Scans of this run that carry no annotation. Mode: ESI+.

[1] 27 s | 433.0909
64.048,2;100.987,3;165.000,13;196.867,11
206.106,5;225.020,11;365.106,100;365.203,3
387.073,10

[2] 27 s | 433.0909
165.199,1;185.042,18;185.094,2;195.012,13
203.052,28;349.126,8;359.059,3;365.107,100
365.193,1;365.236,1;366.076,3;366.109,6
414.939,9

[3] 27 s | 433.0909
43.919,3;177.000,47;203.054,100

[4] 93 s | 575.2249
133.062,11;137.059,10;147.076,3;161.060,10
163.058,6;179.070,37;199.075,12;201.163,4
205.158,3;216.121,3;221.081,38;222.086,4
233.154,5;234.160,3;259.095,12;260.102,3
291.101,18;308.108,3;323.128,69;324.130,5
351.122,15;353.138,2;381.115,3;383.149,100
384.151,11;443.172,15;557.255,3;566.194,3

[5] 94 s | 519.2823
59.048,2;70.064,3;72.081,1;73.063,4
86.071,2;87.079,9;100.087,3;101.094,1
116.069,2;131.128,7;158.091,1;175.118,2
193.087,3;201.098,1;209.044,2;235.164,1
279.144,4;279.164,2;282.035,1;306.130,5
338.159,17;357.165,1;382.148,82;382.229,3
382.390,2;383.153,4;475.292,4;519.281,100

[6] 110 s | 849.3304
295.166,1;339.157,3;341.171,2;355.188,1
385.162,100;386.166,3;399.178,91;400.181,3
428.202,1;429.152,16;429.200,2;443.168,15

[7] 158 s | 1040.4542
111.005,13;111.042,23;112.008,3;123.041,6
173.096,5;195.077,68;196.081,26;199.109,3
213.089,3;215.105,6;221.091,3;233.119,4
239.105,8;261.113,4;265.084,4;266.086,5
283.094,8;283.130,9;371.146,100;372.150,51
383.144,3;431.167,5;471.198,15;472.201,7
473.260,3;531.218,24;532.222,19;555.284,5

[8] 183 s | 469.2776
43.019,79;43.053,7;57.069,100;83.050,51
114.098,19;114.123,3;119.082,2;131.023,11
159.064,82;159.124,4;163.104,75;163.175,2
177.054,12;181.082,40;187.225,6;189.116,21
208.034,16;221.879,8;233.078,8;233.126,30
233.174,5;233.258,37;285.045,24;292.116,11
351.252,76;351.349,4;459.667,7;469.277,52

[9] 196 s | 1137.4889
55.053,2;83.049,30;171.102,1;193.083,64
194.086,1;239.089,5;291.122,31;291.186,1
313.105,2;429.152,21;471.196,2;529.204,100
529.317,3;530.208,4;571.251,4;631.272,14

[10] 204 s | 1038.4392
83.049,3;193.083,7;194.086,1;195.100,6
291.123,5;292.126,2;429.150,1;430.154,1
431.167,2;529.206,88;530.209,93;531.221,100
532.224,78;533.227,2

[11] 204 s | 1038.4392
55.053,4;57.068,2;83.049,62;83.094,2
84.052,7;171.101,3;173.116,4;193.084,100
193.154,4;194.087,28;195.099,95;195.168,3
196.102,17;209.079,2;215.067,3;239.089,7
241.104,5;291.123,45;292.126,21;313.105,3
429.152,19;430.156,19;431.167,28;432.172,20
529.205,38;530.208,40;531.220,55;532.224,41

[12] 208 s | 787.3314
341.172,13;381.167,12;385.162,100;385.261,3
386.165,5;399.177,18;443.167,35;444.172,2
743.341,5;787.330,65

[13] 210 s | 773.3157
341.172,14;342.176,1;367.152,7;385.163,100
386.166,4;429.152,45;429.257,1;430.155,2
729.323,5;773.315,76

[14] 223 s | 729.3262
341.173,23;385.162,100;386.165,4;387.212,1
685.335,1;729.325,88

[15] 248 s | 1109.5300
559.252,22;560.255,1;573.267,100;574.270,4
1109.530,17

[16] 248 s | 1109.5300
55.053,1;69.033,2;83.049,12;111.004,1
127.111,6;209.079,2;215.163,9;223.130,5
237.146,23;243.159,4;277.106,3;283.151,7
291.123,19;313.104,2;429.188,27;430.193,1
433.222,1;451.234,2;459.200,3;473.215,43
473.322,1;474.217,1;559.252,26;573.268,100
574.269,5

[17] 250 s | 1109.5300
559.251,24;560.257,1;573.267,100;574.271,5
1109.529,14

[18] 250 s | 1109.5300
55.054,4;69.034,1;83.049,17;83.083,1
127.111,4;199.135,2;209.082,2;215.164,5
223.129,2;237.146,38;243.159,8;277.106,5
283.151,6;289.106,1;291.123,24;292.126,2
313.107,1;429.188,31;459.200,1;473.215,49
473.321,1;474.218,1;559.250,28;560.255,2
573.267,100;574.269,7

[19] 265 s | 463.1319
73.047,4;149.044,34;167.055,5;207.032,7
223.064,100;224.065,4;267.000,2;281.051,70
282.053,2;297.083,68;298.084,3;341.019,5
355.070,35;355.164,1;356.072,2;371.102,34
371.197,1;372.102,1;429.089,7;445.121,4

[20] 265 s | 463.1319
73.047,14;147.066,1;149.045,16;191.001,1
207.032,30;207.104,1;208.032,1;223.064,79
224.065,2;265.020,2;266.999,14;281.052,100
282.052,5;297.082,5;341.018,6;355.070,21
356.071,2;371.101,1

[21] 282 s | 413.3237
53.038,30;53.070,1;53.077,2;56.964,11
67.050,15;81.068,8;81.090,1;93.068,17
130.070,33;130.102,3;130.128,2;157.105,7
187.956,6;191.002,3;395.298,7;395.448,3
413.326,100

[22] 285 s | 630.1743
207.033,1;223.063,51;223.137,1;224.064,4
225.044,10;267.001,1;281.050,34;283.030,1
297.082,55;297.169,2;298.080,3;299.061,15
315.091,2;355.069,72;355.159,1;356.070,4
371.100,100;371.177,3;372.104,6;373.079,15
429.088,30;430.087,2;445.118,10;447.098,23
595.136,15;612.453,1;613.145,3;613.697,1

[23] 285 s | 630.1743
73.046,3;207.031,4;209.011,1;223.063,58
223.138,2;224.063,1;225.043,6;266.998,3
281.051,58;281.132,2;282.053,3;297.083,16
298.084,3;341.017,3;355.070,100;355.162,2
355.189,1;356.071,8;371.100,35;372.103,2
429.088,30;430.089,3;445.121,1

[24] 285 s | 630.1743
45.015,2;45.033,1;73.047,62;73.088,2
147.065,5;149.044,2;207.032,41;207.107,1
208.032,2;223.063,43;223.139,1;248.990,1
250.966,1;265.022,2;266.999,56;267.083,1
268.000,3;281.051,100;281.114,4;281.191,2
282.050,8;324.985,3;339.041,1;341.017,21
355.070,52;355.166,1;356.071,4;429.088,3

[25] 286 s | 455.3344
42.928,18;56.057,100;56.082,8;59.047,55
59.081,4;79.053,54;93.068,30;105.068,63
105.098,7;119.083,100;120.967,31;121.099,81
121.150,3;136.118,93;136.146,8;180.821,18
193.100,10;455.329,36

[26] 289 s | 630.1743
101.070,3;223.064,41;225.041,14;241.073,2
281.051,36;297.083,33;298.083,6;299.060,9
315.091,2;341.017,2;355.069,100;355.162,2
355.985,1;356.070,8;371.100,99;372.102,3
373.079,10;390.111,2;429.088,25;445.121,13
447.102,9;503.105,3;505.089,2;563.296,3
589.242,1;595.136,24;612.476,2;630.172,13

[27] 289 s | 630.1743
88.111,1;147.064,2;207.032,7;223.063,34
225.042,5;266.998,8;281.051,29;282.049,2
297.082,12;341.017,6;342.016,2;355.069,100
355.167,2;355.384,1;356.071,14;371.101,20
372.103,2;429.087,29;430.085,2;490.056,1
562.103,2

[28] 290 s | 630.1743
45.015,2;55.017,4;73.046,100;73.089,4
73.100,2;135.115,4;142.086,4;147.065,7
162.970,2;207.032,46;208.031,9;209.010,2
223.063,21;225.042,4;266.998,70;267.072,2
268.004,4;268.260,2;281.051,75;282.052,4
307.159,2;324.986,5;341.018,19;342.020,2
355.069,52;356.073,2;428.198,2;429.080,2

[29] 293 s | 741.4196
57.033,2;111.116,2;204.040,4;231.136,2
248.027,7;249.034,2;279.097,2;283.223,2
295.166,3;307.283,3;315.227,2;323.161,23
325.235,8;341.171,2;347.220,4;357.262,2
367.281,1;385.162,52;397.256,100;397.356,3
398.256,7;419.090,2;473.285,14;537.189,2
585.259,2;697.425,4;707.964,2;741.419,75

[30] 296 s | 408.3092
81.018,52;82.023,4;94.026,12;122.056,5
136.071,6;137.081,5;150.088,8;165.108,6
170.029,5;172.104,4;178.119,14;179.128,3
186.220,17;187.225,31;195.122,16;206.150,5
210.966,3;220.168,11;221.175,92;222.183,12
250.177,100;250.259,4;266.171,46;362.303,18
362.441,3;367.150,5;391.342,4;406.292,33

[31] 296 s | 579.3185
143.084,20;155.143,21;161.095,19;177.055,100
189.089,7;199.073,14;205.085,13;215.107,9
217.084,25;231.101,46;251.093,8;259.096,25
259.136,7;277.107,34;310.136,7;319.153,17
347.150,22;365.159,16;366.239,6;394.234,13
405.226,11;423.234,33;434.264,10;467.370,8
479.257,7;519.294,27;561.379,95;579.327,8

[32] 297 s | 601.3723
45.033,20;45.049,4;45.067,1;57.069,10
71.084,3;90.062,10;93.068,17;93.101,1
93.114,1;147.115,5;199.033,18;199.062,2
199.107,1;205.121,15;205.166,1;205.177,1
210.107,1;240.941,13;363.159,12;363.240,1
369.725,1;482.487,3;601.369,100

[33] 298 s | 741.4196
70.073,5;95.084,6;162.078,5;163.148,6
204.037,13;219.129,6;248.029,20;263.125,6
277.216,7;283.054,5;323.161,11;325.235,14
341.137,9;357.261,5;360.156,7;385.126,48
385.162,82;397.199,7;397.255,100;403.211,5
485.226,6;503.211,5;572.259,10;615.352,5
697.429,6;709.355,30;710.360,5;741.416,62

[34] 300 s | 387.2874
41.037,18;41.050,2;57.068,3;65.038,3
71.049,6;79.052,6;85.064,100;85.110,4
105.071,17;105.123,2;120.088,10;247.958,2

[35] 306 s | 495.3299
45.032,22;67.053,25;83.049,97;143.083,14
155.069,44;195.153,5;278.809,66;284.044,100
285.115,4

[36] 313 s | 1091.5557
55.054,3;57.033,1;83.048,51;83.093,1
127.110,1;192.073,1;227.166,1;267.155,2
291.122,100;291.228,1;291.914,1;292.124,3
313.106,2;457.219,81;457.308,3;458.222,7
556.260,2;557.271,91;557.642,1;557.739,1
558.042,1;558.273,4

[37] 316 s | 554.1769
73.047,9;207.032,5;223.064,48;224.066,1
267.000,11;281.052,20;297.083,7;341.019,4
355.071,100;356.071,6;371.102,38;372.103,2
415.037,1;429.089,3

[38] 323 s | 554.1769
46.063,2;73.046,9;83.049,3;127.110,6
155.009,2;162.968,1;207.031,5;223.063,51
223.117,2;224.062,4;229.086,2;247.094,3
257.247,1;266.999,11;268.978,2;281.051,21
282.054,2;297.083,8;298.082,1;339.035,1
341.020,2;355.069,100;355.162,2;356.070,6
371.101,45;372.104,2;429.087,3;455.203,8

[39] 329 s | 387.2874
84.112,1;109.100,12;162.135,9;170.109,13
181.045,7;201.165,10;313.268,7;387.282,100

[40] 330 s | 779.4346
83.050,3;151.148,2;153.090,5;221.134,4
225.126,2;239.071,5;239.143,4;268.140,2
294.279,2;321.146,27;337.272,4;356.191,3
367.149,3;377.267,22;381.168,100;381.705,3
382.175,3;399.175,3;415.297,2;443.167,12
443.187,7;444.169,3;457.226,3;675.424,2
682.484,5;686.452,2;737.420,3;779.433,59

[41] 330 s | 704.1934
45.032,1;73.046,4;80.055,1;149.044,5
207.034,3;223.064,63;223.137,2;224.064,3
225.041,4;266.997,3;281.051,42;282.051,2
297.083,16;298.080,1;299.064,4;341.018,6
355.070,100;355.140,3;356.071,5;371.101,54
372.106,4;429.089,72;429.191,1;430.088,3
445.119,12;447.098,5;448.096,1;575.506,2

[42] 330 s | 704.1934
45.015,2;59.049,2;73.047,69;73.079,3
147.065,8;149.045,3;175.060,4;190.999,2
207.032,44;208.033,3;223.064,52;224.059,3
265.019,4;266.999,53;267.999,2;268.975,2
281.051,100;281.114,3;282.050,9;324.984,2
341.018,63;342.016,3;355.070,94;355.141,2
356.072,8;429.089,9;430.089,3;575.505,3

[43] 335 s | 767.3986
399.177,19;443.166,1;723.406,100;723.535,2
724.409,10;767.396,32

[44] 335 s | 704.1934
159.114,2;223.063,34;224.063,1;225.042,3
239.143,1;266.997,3;281.051,25;297.081,12
299.161,2;300.058,1;341.017,4;345.169,4
355.070,100;355.142,3;356.071,5;357.074,1
359.252,2;371.101,52;371.197,1;372.103,5
373.077,2;415.039,3;429.088,34;445.119,8
503.105,3;522.139,2;575.498,2;635.475,1

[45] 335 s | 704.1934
45.016,3;73.047,45;73.071,2;81.071,2
147.066,10;148.072,2;149.044,3;207.032,29
223.063,26;225.041,2;227.103,2;265.016,3
266.998,67;267.998,3;268.978,3;281.051,60
282.051,7;286.152,2;326.967,5;339.034,2
341.019,46;342.019,2;355.070,100;355.165,2
356.071,10;413.055,2;429.088,7;452.312,2

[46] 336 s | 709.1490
223.064,1;357.072,1;385.162,1;709.148,100

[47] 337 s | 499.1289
60.042,92;60.926,12;73.047,100;73.092,8
73.101,2;75.049,95;75.095,4;87.043,41
113.057,15;130.064,22;142.068,17;147.080,35
169.096,57;210.028,93;210.084,3;268.998,15
271.999,17;286.045,26;439.931,15;459.106,27

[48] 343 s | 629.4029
83.048,3;183.173,1;283.039,1;291.123,3
292.134,1;293.208,10;339.209,1;422.312,1
529.274,1;625.628,1;625.754,1;629.404,100

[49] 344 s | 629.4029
55.054,2;57.071,1;83.049,19;83.095,1
183.173,1;209.082,1;226.143,1;233.080,1
271.226,1;291.123,9;292.124,1;293.209,35
293.294,1;293.322,1;294.211,2;339.216,1
421.254,1;435.344,1;446.121,1;489.057,1
529.277,14;530.277,1;626.195,1;627.770,1
629.403,100

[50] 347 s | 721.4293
55.053,3;73.046,2;164.151,3;255.099,2
285.145,1;291.140,2;295.164,1;297.179,3
323.162,79;323.230,2;337.237,2;337.271,5
341.172,7;375.400,1;377.267,80;377.362,2
378.267,5;385.163,100;385.238,4;385.694,2
385.730,2;385.929,1;386.116,1;386.166,5
386.268,2;590.001,3;677.433,5;721.428,87

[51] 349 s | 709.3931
365.231,1;385.162,1;555.774,1;582.847,1
593.322,1;665.401,2;709.394,100

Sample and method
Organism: Thapsia garganica
Preparation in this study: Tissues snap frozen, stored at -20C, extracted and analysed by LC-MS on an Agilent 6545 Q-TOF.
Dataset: Thapsia Chemical Defense
MassIVE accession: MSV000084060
